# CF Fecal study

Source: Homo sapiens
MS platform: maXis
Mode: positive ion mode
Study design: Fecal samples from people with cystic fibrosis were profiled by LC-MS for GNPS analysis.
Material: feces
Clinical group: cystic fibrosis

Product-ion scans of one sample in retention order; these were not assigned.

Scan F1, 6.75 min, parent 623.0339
         m/z       height
     623.027         1000
     540.009          676
     337.272          266
     455.983          235
     621.414          204
     415.968          188
     329.958          167

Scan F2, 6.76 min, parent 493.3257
         m/z       height
     184.074         1000
     124.999          101
     493.324           93
     166.057           64
     104.107           64
     139.046           54
     478.323           46
     350.243           39

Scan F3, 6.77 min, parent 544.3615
         m/z       height
     184.073         1000
     384.287          475
     385.291          329
     338.282          276
     544.362          151
     120.080          136
     125.002           90
     185.076           88
     132.083           59
     542.322           59
     105.072           53
     167.074           53

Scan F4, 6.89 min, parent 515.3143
         m/z       height
     459.248         1000
     104.107          504
     313.274          330
     146.981          286
     515.317          281
     137.045          103
     460.251           81
     314.276           80
     415.221           52
     478.323           50
     164.992           47
     275.260           28
     416.228           27
     257.250           27
     198.965           26
     176.992           25
     221.019           24
     334.959           24

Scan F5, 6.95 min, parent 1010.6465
         m/z       height
     518.321         1000
     519.326          270
     104.106          173
     459.246          163
     496.339           99
     520.330           35
     599.442           31
     184.070           31
     510.356           27
    1010.647           26
     497.340           23
     460.249           17
     511.353           16

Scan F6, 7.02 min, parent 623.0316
         m/z       height
     413.978         1000
     393.984          821
     415.979          812
     227.995          620
     623.027          521
     476.984          422
     204.974          375
     540.000          357
     331.944          333
     558.012          315
     351.983          305

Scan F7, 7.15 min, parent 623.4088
         m/z       height
     165.091         1000
     427.356          796
     540.005          308
     267.937          174
     623.404          158
     428.367          135
     606.404          128
     205.119          122
     393.976          117
     247.931          116
     137.094          110
     415.984          109
     287.942          107
     475.992          101
     477.993           98
     605.398           94
     291.950           92
     540.998           89

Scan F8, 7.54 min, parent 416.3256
         m/z       height
     114.066         1000
     115.067          139
     119.084           74
     105.068           46
     399.322           43
     357.243           38
     191.101           37
     416.321           36

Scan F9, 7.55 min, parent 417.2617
         m/z       height
     417.261         1000
     114.066          145
     415.249           42
     357.241           23
     399.319           18

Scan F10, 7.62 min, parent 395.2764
         m/z       height
     395.277         1000
     317.248          333
     155.012          174
     318.252          110
     239.236          107
     131.088           95
     393.252           65
     299.233           56
     137.096           46
     319.258           46
     173.131           44

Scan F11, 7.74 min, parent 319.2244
         m/z       height
     319.224         1000
     193.128           63

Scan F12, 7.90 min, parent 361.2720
         m/z       height
     361.271         1000
     179.145           51
     255.101           45
     359.189           39

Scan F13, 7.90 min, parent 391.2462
         m/z       height
     391.245         1000

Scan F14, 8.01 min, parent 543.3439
         m/z       height
     487.279         1000
     104.106          425
     146.982          418
     341.306          362
     541.370          138
     488.281          130
     540.388          123
     242.286          111
     149.010          107

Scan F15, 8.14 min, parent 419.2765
         m/z       height
     419.276         1000
     137.060          338
     417.337          210
     417.185          104
     138.063           91
     114.065           87
     177.089           81
     343.150           75
     207.101           50
     151.146           46
     297.145           46
     189.090           43
     417.256           42
     217.120           41
     187.035           31

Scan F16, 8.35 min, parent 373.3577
         m/z       height
     373.356         1000
     356.328          200
     134.098          180
     302.283          168
     122.095          109
     120.076           78
     357.335           67
     303.282           61
     236.038           50

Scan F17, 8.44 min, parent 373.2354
         m/z       height
     373.235         1000
     356.272           33
     135.053           32
     236.038           19
     271.203           19
     136.078           18
     291.238           18
     371.190           16

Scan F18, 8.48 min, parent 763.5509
         m/z       height
     184.074         1000
     760.585          212
     185.074          152
     761.589          138
     186.080           87
     355.260           64
     457.237           57
     204.084           56
     373.268           43

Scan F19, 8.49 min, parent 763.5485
         m/z       height
     184.073         1000
     760.586          269
     761.585          218
     185.076          127
     457.240           92
     309.277           48
     355.265           34
     761.504           33

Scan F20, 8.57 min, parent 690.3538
         m/z       height
     690.352         1000
     377.267          869
     361.270          503
     455.324          494
     370.085          347
     333.237          320
     151.049          317
     378.268          274
     456.331          228
     236.032          206
     351.248          192
     135.055          177
     362.278          149
     337.102          143
     335.254          125
     352.247          112
     204.065          106
     303.267           99

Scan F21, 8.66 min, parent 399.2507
         m/z       height
     399.251         1000
     149.134           62
     303.275           42

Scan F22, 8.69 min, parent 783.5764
         m/z       height
     355.264         1000
     184.073          663
     401.266          368
     356.264          310
     373.271          236
     402.267          210
     403.277          201
     747.542          117
     248.173          113
     201.164           98
     433.209           95
     359.168           94
     729.537           94
     247.176           90
     309.282           80
     783.568           79
     249.176           78
     375.296           76

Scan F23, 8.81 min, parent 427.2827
         m/z       height
     427.282         1000
     425.220           43

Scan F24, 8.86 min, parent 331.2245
         m/z       height
     331.225         1000
     297.278           76
     295.262           63
     263.239           62
     265.253           55
     311.260           44
     207.123           41
     135.115           40
     313.267           40
     179.180           38
     193.165           37
     219.211           37
     314.283           31

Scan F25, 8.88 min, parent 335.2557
         m/z       height
     335.257         1000
     333.153           54
     219.211           48
     189.165           39
     131.000           38
     317.244           33
     333.237           33
     263.238           32
     143.004           25
     161.134           25
     109.102           21

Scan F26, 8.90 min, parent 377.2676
         m/z       height
     377.267         1000
     375.251          332
     120.081           12
     113.057           11
     166.085           10
     125.020            6

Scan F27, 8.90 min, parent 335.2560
         m/z       height
     335.256         1000
     263.233           43
     317.250           39
      95.084           30
     298.288           30
     131.085           25
     245.227           25
     333.227           24
     275.238           23
     159.076           18
     140.984           17
     257.220           17

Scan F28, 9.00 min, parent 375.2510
         m/z       height
     375.251         1000
     119.085           20
     245.232           19
     357.281           19
     147.114           19
     263.238           17
     355.258           16
     246.229           15
     149.138           14
     293.244           13
     337.272           13

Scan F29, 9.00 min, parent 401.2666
         m/z       height
     401.267         1000
     290.258           22
     184.076           20
     382.305           18
     399.318           16

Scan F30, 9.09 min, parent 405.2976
         m/z       height
     405.296         1000
     403.283          991
     403.226           39
     402.272           35

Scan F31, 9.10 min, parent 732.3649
         m/z       height
     401.266         1000
     732.364          487
     402.270          281
     497.337          193
     184.074          116
     236.035          109
     405.295           99
     403.272           75
     370.081           70
     498.340           45
     135.055           41
     205.069           37
     167.025           36
     337.108           34
     379.280           29
     331.283           26
     341.247           24
     313.276           22

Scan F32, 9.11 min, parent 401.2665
         m/z       height
     401.266         1000
     289.255           19
     341.248           16
     355.293           11
     290.258           10
     382.309           10
     121.063            7
     107.085            7
     272.242            7
     305.283            7

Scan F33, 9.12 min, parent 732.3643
         m/z       height
     401.266         1000
     402.268          359
     732.364          186
     184.072           63
     497.337           50
     403.274           49
     236.036           25
     405.297           20
     204.063           20
     341.238           15
     370.083           15
     205.070           15
     498.338           15
     135.119           14
     337.104           12
     353.262           12
     336.105           11
     320.260           11

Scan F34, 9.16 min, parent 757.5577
         m/z       height
     401.267         1000
     402.269          190
     379.282          164
     184.073           86
     380.284           46
     403.271           33
     381.285           11

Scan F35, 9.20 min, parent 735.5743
         m/z       height
     401.266         1000
     379.282          815
     402.270          582
     184.073          309
     732.365          300
     733.369          215
     497.335          211
     403.272          169
     306.280          116
     380.284          112
     498.339           96
     370.082           95
     236.034           80
     735.575           55
     499.340           52
     381.283           49
     404.274           46
     185.075           44

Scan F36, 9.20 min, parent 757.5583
         m/z       height
     401.267         1000
     402.270          225
     184.073          111
     379.282           95
     403.273           36
     125.021           28
     380.284           16

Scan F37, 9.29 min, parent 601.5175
         m/z       height
     601.514         1000
     242.288          110
     138.053           79
     599.485           68

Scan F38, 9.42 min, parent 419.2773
         m/z       height
     419.278         1000
     299.180          116
     416.311           89
     301.174           75
     265.247           72
     417.258           62
     327.170           60
     417.314           47
     300.180           46
     339.283           34
     345.183           33

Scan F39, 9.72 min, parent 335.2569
         m/z       height
     335.256         1000
     277.252          146
     333.240           59
     266.258           45

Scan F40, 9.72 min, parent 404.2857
         m/z       height
     404.285         1000
     402.339           96

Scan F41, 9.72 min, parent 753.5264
         m/z       height
     377.265         1000
     399.249          983
     403.280          301
     378.271          256
     184.072          240
     400.253          192
     379.276           79
     377.312           74
     125.021           62
     395.279           48
     335.256           41
     367.278           41
     401.257           37
     125.000           35
     296.300           27
     445.293           26

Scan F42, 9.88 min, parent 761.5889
         m/z       height
     403.282         1000
     404.285          215
     184.073          195
     381.297           80
     405.288           37
     761.587           26
     382.301           22
     185.075           17
     125.020           11

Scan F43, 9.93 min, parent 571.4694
         m/z       height
     571.469         1000
     569.530          174
     297.278           89
     265.251           46
     317.246           35
     298.284           27
     279.234           24
     258.275           21
     163.145           20
     173.136           19
     101.066           18
     111.116           18

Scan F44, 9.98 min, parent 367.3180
         m/z       height
     367.316         1000
     365.302          684
     365.231          101

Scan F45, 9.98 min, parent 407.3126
         m/z       height
     407.312         1000
     405.291          107
     323.159           62
     166.083           55
     367.316           55
     257.042           51

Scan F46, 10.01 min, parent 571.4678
         m/z       height
     571.469         1000
     569.533          215
     297.277          156
     317.247           46
     265.252           45
     258.282           36
     163.149           31
     313.277           27
     264.239           26
     247.248           23
     279.232           23
     266.257           23
     295.273           21
     301.218           21
     149.135           19
     111.117           18
     121.103           18
     191.185           18

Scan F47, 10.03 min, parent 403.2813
         m/z       height
     403.280         1000
     401.265          344
     289.288          124
     109.100           78
     368.318           70
     349.306           63
     125.021           61
     307.299           60
     367.321           54
      95.087           54

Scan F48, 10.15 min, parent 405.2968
         m/z       height
     405.296         1000
     403.282          229
     137.060           31
     306.282           25
     357.276           20
     360.329           16

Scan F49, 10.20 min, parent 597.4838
         m/z       height
     297.278         1000
     597.484          429
     265.252          178
     298.282          165
     247.240          142
     149.130           82
     595.540           79
     295.263           74
     191.175           58
     108.090           57
     185.152           53
     213.190           53
     121.103           48
     135.116           48
     157.124           48
     301.213           45
     139.109           45
     153.129           42

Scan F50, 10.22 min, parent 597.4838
         m/z       height
     297.278         1000
     597.486          314
     298.283          188
     247.241          159
     265.252          122
     266.253          114
     149.130           96
     263.236           73
     191.178           65
     181.161           61
     163.146           53
     151.157           53
     139.113           50
     135.116           48
     245.229           46
     213.179           46
     561.515           42
     267.254           38

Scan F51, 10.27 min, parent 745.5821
         m/z       height
     382.300         1000
     383.304          955
     381.297          644
     384.306          217
     341.302          154
     184.071          131
     566.930          102
     306.278           94
     566.433           89
     308.296           79
     433.243           76
     415.235           66
     307.281           63
     567.428           58
     385.311           50
     359.318           47
     309.296           40
     567.926           39

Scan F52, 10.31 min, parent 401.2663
         m/z       height
     381.299         1000
     339.289          454
     401.266          430
     382.302          376
     399.310          291
     265.252          208
     117.055          199
     340.295          128
     121.099           73
     118.057           60
     383.300           57
     266.254           55
     135.119           53
     247.239           44
     149.143           39
     341.294           36
     109.102           29
     191.175           29

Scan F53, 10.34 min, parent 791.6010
         m/z       height
     393.297         1000
     394.302          311
     421.293          167
     184.072          108
     422.297           62
     305.245           48
     395.304           44
     407.310           29
     393.184           23
     788.598           21
     787.610           18
     185.080           17
     393.151           15
     423.302           14
     408.309           14
     421.350           14
     186.077           14
     405.305           13

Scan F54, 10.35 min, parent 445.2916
         m/z       height
     445.291         1000
     385.268           28
     165.092           24
     386.275           23

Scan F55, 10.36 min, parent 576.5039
         m/z       height
     297.278         1000
     265.252          594
     576.499          351
     247.242          342
     279.231          216
     149.130          197
     298.282          129
     109.101          120
     121.099          111
     293.246          101
     107.084           98
      95.083           84
     135.115           83
     573.409           80
     111.078           74
     266.254           71
     123.115           69
     139.107           68

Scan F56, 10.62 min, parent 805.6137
         m/z       height
     423.308         1000
     405.298          848
     184.072          478
     406.299          189
     424.312          153
     403.282          122
     425.318          112
     486.178           92
     323.298           75
     186.074           72
     264.269           66

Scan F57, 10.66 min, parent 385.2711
         m/z       height
     385.271         1000
     383.277          108
     383.365           91
     265.256           74
     209.191           67

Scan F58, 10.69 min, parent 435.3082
         m/z       height
     435.311         1000
     166.086          114
     120.079          110
     433.325           47
     131.071           33

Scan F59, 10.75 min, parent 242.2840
         m/z       height
     242.283         1000
     241.116           48

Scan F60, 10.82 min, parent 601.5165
         m/z       height
     601.516         1000
     598.488          110
     599.493           76
     298.282           36
     319.267           22
     229.146           21
     297.280           21
     299.285           20
     247.241           16
     280.297           12
     598.563           11
     124.080           11

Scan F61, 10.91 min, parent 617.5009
         m/z       height
     617.508         1000
     615.463          323
     322.247           65
     321.242           59
     615.583           59
     135.114           44
     475.991           43
     494.019           42
     337.236           36
     614.440           34
     163.038           32
     333.238           31
     517.304           31
     331.231           31
     477.992           30
     248.978           27
     391.243           26

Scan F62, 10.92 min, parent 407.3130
         m/z       height
     407.313         1000
     405.296          113

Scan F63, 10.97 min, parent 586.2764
         m/z       height
     299.139         1000
     301.154          566
     300.142          154
     286.128           93
     302.157           88
     586.278           80
     584.258           80
     288.146           54
     271.105           37
     289.153           35
     240.126           30
     271.145           27
     211.083           27
     287.136           23
     225.098           19
     229.130           19
     255.145           19
      97.099           18

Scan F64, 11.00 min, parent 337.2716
         m/z       height
     298.309         1000
     337.274          273
     299.312          155
     335.261           94
     265.254           55

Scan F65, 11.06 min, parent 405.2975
         m/z       height
     405.297         1000
     317.243          132
     318.247           52
     403.283           45
     375.125           42

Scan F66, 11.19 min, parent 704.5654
         m/z       height
     184.073         1000
     704.565          299
     124.998          123
     701.483           94
     128.080           70
     187.147           64
     285.246           63
     126.071           63
     429.369           59
     166.091           57
     282.279           56
     185.078           52
     564.503           51
     393.294           48
     702.501           46
     124.090           39
     430.383           39

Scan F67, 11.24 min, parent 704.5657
         m/z       height
     184.073         1000
     704.564          446
     124.084           99
     366.321           93
     702.505           89
     662.539           81
     121.103           79
     185.078           78
     541.464           76
     701.590           61
     665.580           61
     349.237           59
     701.498           58
     144.080           53
     201.165           52
     184.113           51
     279.174           50

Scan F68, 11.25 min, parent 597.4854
         m/z       height
     297.279         1000
     597.485          825
     298.282          203
     247.242          156
     265.252          148
     248.245           67
     121.099           67
     135.115           61
     177.163           56
     149.132           55
     266.255           54
     299.282           41
     123.115           40
     109.101           40
     283.259           35
     595.385           35
     191.180           35
      95.087           33

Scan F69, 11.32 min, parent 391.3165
         m/z       height
     391.316         1000
     136.073           91
     314.065           83
     149.021           66
     281.093           50

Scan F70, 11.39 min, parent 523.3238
         m/z       height
     523.323         1000
     270.278           54
     451.296           51
     521.328           36
     184.075           32
     270.312           32
     268.304           31
     241.208           28

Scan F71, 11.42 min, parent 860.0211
         m/z       height
     860.024         1000
     857.539          508
     857.047          487
     165.091          398
     858.048          377
     166.091          367
     133.087          302
     144.077          204
     188.102          166
     293.140          158
     249.112          157
     149.094          127
     177.113          123
     221.138          109
     555.410          105
     232.130           94
     855.569           82
     157.088           67

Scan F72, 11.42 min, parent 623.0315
         m/z       height
     264.269         1000
     604.602          498
     540.005          300
     265.270          289
     236.239          219
     605.606          219
     393.974          197
     623.026          177
     250.250          160
     455.982          140
     282.281          127
     351.968          125
     606.607          116
     331.956          114
     252.266          109
     587.593          106
     477.984          102
     354.941           95

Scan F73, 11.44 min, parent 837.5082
         m/z       height
     837.509         1000
     835.027          521
     835.531          505
     166.089          187
     144.077          162
     165.090          145
     177.110          128
     133.085           95
     249.111           89
     188.103           88
     293.137           82
     149.097           76
     250.115           66
     210.119           65
      99.043           61
     833.559           58
     833.053           57
     265.106           55

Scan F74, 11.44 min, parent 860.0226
         m/z       height
     860.023         1000
     165.091          441
     857.047          386
     857.548          382
     166.089          342
     858.044          275
     144.076          270
     133.087          166
     188.103          162
     293.139          150
     253.194          114
     210.114          110
     556.405          108
     249.113          107
     177.111          107
     555.405           88
      99.042           86
     251.124           86
